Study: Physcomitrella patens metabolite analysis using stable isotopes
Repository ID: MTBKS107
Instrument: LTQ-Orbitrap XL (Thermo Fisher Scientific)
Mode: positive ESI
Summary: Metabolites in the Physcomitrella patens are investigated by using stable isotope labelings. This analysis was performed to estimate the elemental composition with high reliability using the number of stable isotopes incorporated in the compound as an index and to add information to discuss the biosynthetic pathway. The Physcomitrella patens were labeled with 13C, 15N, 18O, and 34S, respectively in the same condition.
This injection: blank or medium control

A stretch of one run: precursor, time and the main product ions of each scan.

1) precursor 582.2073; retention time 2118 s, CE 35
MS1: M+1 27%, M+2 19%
223.0388 : 6; 355.0936 : 15; 371.0143 : 100; 518.7547 : 13

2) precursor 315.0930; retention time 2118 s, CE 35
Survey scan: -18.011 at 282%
223.1252 : 8; 269.2112 : 8; 270.2511 : 7; 273.2883 : 10; 273.9085 : 33; 296.9939 : 100

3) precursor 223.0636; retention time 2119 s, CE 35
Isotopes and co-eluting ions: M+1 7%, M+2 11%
183.0615 : 5; 207.1166 : 100; 208.0923 : 18; 209.0557 : 9

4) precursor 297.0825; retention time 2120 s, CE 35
281.1156 : 100

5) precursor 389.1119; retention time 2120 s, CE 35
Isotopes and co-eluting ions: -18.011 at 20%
149.0729 : 15; 166.9593 : 9; 223.0211 : 8; 281.1286 : 6; 296.9238 : 100; 325.0135 : 4; 343.1593 : 5; 353.0264 : 5; 371.1140 : 23

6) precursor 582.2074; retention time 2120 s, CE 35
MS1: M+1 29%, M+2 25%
223.1113 : 4; 355.1622 : 16; 371.0344 : 100; 518.7585 : 9

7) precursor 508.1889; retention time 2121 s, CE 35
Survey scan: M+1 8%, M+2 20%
166.8360 : 9; 207.2053 : 5; 223.0796 : 28; 281.0475 : 8; 296.9504 : 29; 371.0833 : 87; 445.0337 : 100; 462.0886 : 32; 462.7341 : 78; 467.0610 : 6; 489.5074 : 6

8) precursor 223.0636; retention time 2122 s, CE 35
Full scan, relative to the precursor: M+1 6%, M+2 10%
183.0281 : 5; 207.1278 : 100; 208.0914 : 18; 209.0472 : 9

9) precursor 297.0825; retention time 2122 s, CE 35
281.1124 : 100

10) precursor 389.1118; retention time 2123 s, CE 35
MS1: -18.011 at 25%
149.1275 : 12; 166.8808 : 8; 223.0586 : 5; 281.1365 : 5; 296.9347 : 100; 325.1577 : 5; 370.9961 : 24

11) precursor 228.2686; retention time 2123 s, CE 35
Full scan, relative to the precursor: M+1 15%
97.0614 : 5; 109.1303 : 4; 151.1588 : 4; 187.0860 : 41; 193.1461 : 100; 210.2285 : 40; 211.1237 : 71

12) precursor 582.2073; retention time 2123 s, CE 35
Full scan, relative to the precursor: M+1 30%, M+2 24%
355.0524 : 12; 370.9296 : 100; 518.8336 : 10

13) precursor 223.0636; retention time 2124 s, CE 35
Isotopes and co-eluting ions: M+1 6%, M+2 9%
183.0671 : 6; 207.0678 : 100; 208.1270 : 20; 209.0680 : 8

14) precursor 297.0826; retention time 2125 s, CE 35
281.0686 : 100

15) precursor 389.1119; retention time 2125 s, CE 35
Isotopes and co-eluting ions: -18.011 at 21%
149.0689 : 13; 166.8176 : 7; 223.0834 : 6; 297.0961 : 100; 325.0773 : 4; 343.2030 : 5; 371.0402 : 21

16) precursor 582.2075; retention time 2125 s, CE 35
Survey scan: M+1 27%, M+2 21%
355.0463 : 18; 370.4301 : 7; 371.0829 : 100; 518.7438 : 19

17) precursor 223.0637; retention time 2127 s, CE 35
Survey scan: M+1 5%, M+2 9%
182.9341 : 6; 207.0916 : 100; 208.0957 : 21; 209.0746 : 10

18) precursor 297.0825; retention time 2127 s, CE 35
281.1222 : 100

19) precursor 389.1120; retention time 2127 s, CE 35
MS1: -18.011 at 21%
149.1085 : 12; 167.0330 : 6; 223.1529 : 6; 297.0682 : 100; 325.2237 : 9; 343.0358 : 4; 347.8472 : 4; 370.9982 : 23

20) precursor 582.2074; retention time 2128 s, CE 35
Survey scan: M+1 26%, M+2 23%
355.0582 : 15; 371.0210 : 100; 518.7405 : 7

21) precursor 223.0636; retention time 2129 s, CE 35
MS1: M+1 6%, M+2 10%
182.9519 : 5; 207.0903 : 100; 208.0896 : 20; 209.0428 : 10

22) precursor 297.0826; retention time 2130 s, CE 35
281.0735 : 100

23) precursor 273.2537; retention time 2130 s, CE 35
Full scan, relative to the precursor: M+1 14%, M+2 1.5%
228.1868 : 100; 255.0071 : 6

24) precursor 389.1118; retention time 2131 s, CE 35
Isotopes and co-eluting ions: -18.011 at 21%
149.0695 : 12; 166.8540 : 7; 281.1456 : 4; 297.0385 : 100; 325.0218 : 5; 371.0797 : 22

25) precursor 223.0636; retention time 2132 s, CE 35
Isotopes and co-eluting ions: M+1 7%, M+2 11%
183.0124 : 5; 207.0801 : 100; 208.0977 : 18; 209.0383 : 9

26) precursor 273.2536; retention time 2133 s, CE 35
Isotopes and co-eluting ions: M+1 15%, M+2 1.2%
228.2574 : 100; 255.0310 : 6

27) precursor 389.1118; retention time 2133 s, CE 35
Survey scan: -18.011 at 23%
149.0690 : 10; 166.8224 : 7; 223.0782 : 4; 297.0137 : 100; 343.1595 : 4; 370.9438 : 21

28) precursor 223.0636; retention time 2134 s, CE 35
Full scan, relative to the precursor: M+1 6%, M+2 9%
182.9786 : 5; 207.0512 : 100; 208.1311 : 21; 209.0826 : 9

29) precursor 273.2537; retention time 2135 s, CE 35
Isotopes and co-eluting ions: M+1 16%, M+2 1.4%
228.2016 : 100; 255.1561 : 4

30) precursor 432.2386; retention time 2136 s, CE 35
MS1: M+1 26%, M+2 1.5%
281.0870 : 9; 369.1096 : 10; 387.1459 : 100

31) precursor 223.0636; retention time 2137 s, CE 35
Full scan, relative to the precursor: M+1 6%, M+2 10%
183.0796 : 4; 207.0947 : 100; 208.1441 : 20; 209.0428 : 8

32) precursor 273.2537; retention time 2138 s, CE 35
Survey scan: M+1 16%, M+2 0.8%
228.1966 : 100; 255.0030 : 7

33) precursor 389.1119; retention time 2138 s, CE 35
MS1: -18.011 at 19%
149.1855 : 12; 166.9347 : 9; 223.2119 : 6; 281.1686 : 6; 297.1425 : 100; 325.0794 : 5; 371.0989 : 24

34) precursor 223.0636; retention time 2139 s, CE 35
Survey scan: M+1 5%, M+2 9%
183.0770 : 6; 207.1164 : 100; 208.1373 : 18; 209.0800 : 8

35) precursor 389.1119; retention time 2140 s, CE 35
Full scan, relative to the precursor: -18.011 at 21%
149.0683 : 12; 166.8197 : 5; 223.0903 : 8; 281.1786 : 5; 296.9565 : 100; 324.9437 : 5; 370.8773 : 21

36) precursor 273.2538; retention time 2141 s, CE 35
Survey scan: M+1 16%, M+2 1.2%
228.2349 : 100; 255.0674 : 9

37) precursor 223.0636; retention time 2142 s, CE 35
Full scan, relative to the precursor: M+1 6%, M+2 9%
183.0104 : 5; 207.0773 : 100; 208.0553 : 19; 209.0894 : 10

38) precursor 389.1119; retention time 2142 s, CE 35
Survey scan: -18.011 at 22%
149.0514 : 9; 166.9081 : 9; 223.1574 : 7; 297.0495 : 100; 325.0558 : 6; 343.0160 : 5; 371.0255 : 24

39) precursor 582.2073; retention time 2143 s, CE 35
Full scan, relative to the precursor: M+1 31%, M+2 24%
223.1261 : 5; 355.1001 : 16; 370.9146 : 100; 518.8914 : 10

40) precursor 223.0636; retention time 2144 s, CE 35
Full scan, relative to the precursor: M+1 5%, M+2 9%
182.9218 : 6; 207.0589 : 100; 208.1207 : 21; 209.0841 : 10

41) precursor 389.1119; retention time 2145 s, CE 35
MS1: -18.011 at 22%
149.1476 : 12; 166.9453 : 9; 223.1375 : 11; 281.2758 : 5; 297.1245 : 100; 325.0772 : 6; 326.1384 : 5; 343.3001 : 5; 370.3667 : 4; 371.0929 : 25

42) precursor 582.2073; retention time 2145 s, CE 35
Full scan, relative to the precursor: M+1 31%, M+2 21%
355.0685 : 15; 370.4302 : 7; 371.0687 : 100; 518.8884 : 13

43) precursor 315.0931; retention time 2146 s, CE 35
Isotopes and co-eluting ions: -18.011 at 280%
223.2016 : 11; 241.1654 : 5; 255.0237 : 4; 259.1104 : 8; 268.2507 : 5; 269.1848 : 9; 270.3168 : 5; 273.8682 : 43; 291.9285 : 5; 294.0798 : 6; 297.1441 : 100

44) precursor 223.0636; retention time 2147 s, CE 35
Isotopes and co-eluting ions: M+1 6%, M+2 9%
182.9829 : 6; 207.1148 : 100; 208.1372 : 19; 209.0551 : 9

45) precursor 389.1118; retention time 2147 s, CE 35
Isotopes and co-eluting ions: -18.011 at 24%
149.1575 : 11; 223.1596 : 5; 297.0476 : 100; 325.0331 : 7; 371.0363 : 13

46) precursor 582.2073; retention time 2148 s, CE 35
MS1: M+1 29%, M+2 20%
355.1350 : 12; 370.9882 : 100; 518.9439 : 15

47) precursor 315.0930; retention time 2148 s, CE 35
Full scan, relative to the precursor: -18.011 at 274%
223.0026 : 15; 241.9672 : 4; 257.0981 : 5; 269.3241 : 10; 270.9776 : 10; 272.8645 : 5; 273.8971 : 16; 291.9088 : 4; 294.2529 : 11; 297.1521 : 100

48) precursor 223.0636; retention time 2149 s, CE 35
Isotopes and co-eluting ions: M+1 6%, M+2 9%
183.0270 : 5; 207.0834 : 100; 208.1450 : 20; 209.0687 : 9

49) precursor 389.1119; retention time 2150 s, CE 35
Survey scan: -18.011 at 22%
149.0725 : 12; 166.9426 : 9; 223.1154 : 4; 297.0341 : 100; 324.9931 : 5; 371.1576 : 18

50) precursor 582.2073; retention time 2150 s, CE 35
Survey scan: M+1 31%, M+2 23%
355.1290 : 17; 370.9050 : 100; 518.5612 : 7; 519.1680 : 8

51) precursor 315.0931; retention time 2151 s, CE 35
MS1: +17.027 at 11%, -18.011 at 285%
223.2101 : 4; 251.2299 : 4; 269.1198 : 9; 270.1943 : 14; 274.1211 : 28; 279.1916 : 12; 296.9879 : 100; 298.1159 : 5; 300.3178 : 4

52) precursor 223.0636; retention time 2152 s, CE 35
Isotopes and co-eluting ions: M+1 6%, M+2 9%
183.0057 : 5; 207.0799 : 100; 208.0558 : 21; 209.0881 : 10

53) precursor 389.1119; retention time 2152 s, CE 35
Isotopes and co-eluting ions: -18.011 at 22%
149.1184 : 13; 166.8579 : 7; 223.1774 : 8; 296.9167 : 100; 325.1573 : 9; 343.0325 : 5; 371.0143 : 21

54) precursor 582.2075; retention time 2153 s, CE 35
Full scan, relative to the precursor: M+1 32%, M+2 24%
223.1685 : 5; 355.1048 : 15; 370.9661 : 100; 519.0242 : 10

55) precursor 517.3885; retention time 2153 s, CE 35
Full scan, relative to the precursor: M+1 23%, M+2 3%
295.1088 : 9; 392.1520 : 81; 453.1133 : 4; 454.1705 : 5; 470.8477 : 11; 471.9238 : 100; 476.0375 : 6; 496.1995 : 5; 499.3441 : 7; 501.2262 : 20; 502.1712 : 15; 502.9734 : 12

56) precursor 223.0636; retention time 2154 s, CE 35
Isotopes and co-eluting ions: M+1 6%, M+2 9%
207.1038 : 100; 208.0820 : 14; 209.0564 : 7

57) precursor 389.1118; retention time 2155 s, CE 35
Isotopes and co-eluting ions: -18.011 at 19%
149.1413 : 18; 166.9352 : 8; 223.1152 : 5; 297.0621 : 100; 325.1057 : 11; 371.2379 : 10

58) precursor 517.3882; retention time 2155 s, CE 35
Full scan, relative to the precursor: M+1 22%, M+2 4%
392.1734 : 66; 453.5109 : 5; 470.9916 : 15; 471.8849 : 100; 475.9782 : 6; 499.2212 : 5; 500.9384 : 11; 502.1415 : 17; 503.2289 : 7

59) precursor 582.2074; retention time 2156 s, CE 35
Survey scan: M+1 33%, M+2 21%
355.1319 : 16; 370.9612 : 100; 518.8079 : 14

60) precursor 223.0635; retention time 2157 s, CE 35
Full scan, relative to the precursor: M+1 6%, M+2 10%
182.9865 : 5; 207.0943 : 100; 208.1630 : 19; 209.0617 : 8

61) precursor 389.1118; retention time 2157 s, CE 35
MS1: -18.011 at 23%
149.1923 : 16; 166.8608 : 10; 223.1071 : 7; 297.0240 : 100; 325.1322 : 8; 371.1048 : 22

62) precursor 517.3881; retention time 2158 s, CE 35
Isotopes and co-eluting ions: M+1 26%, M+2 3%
278.9741 : 4; 295.0436 : 4; 369.1587 : 5; 391.7396 : 5; 392.3423 : 79; 471.2539 : 60; 471.9822 : 100; 499.3893 : 7; 500.9991 : 12; 502.1444 : 13; 503.0823 : 7

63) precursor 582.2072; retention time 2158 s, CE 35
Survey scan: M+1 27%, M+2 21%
355.1112 : 16; 370.9140 : 100; 518.8126 : 10
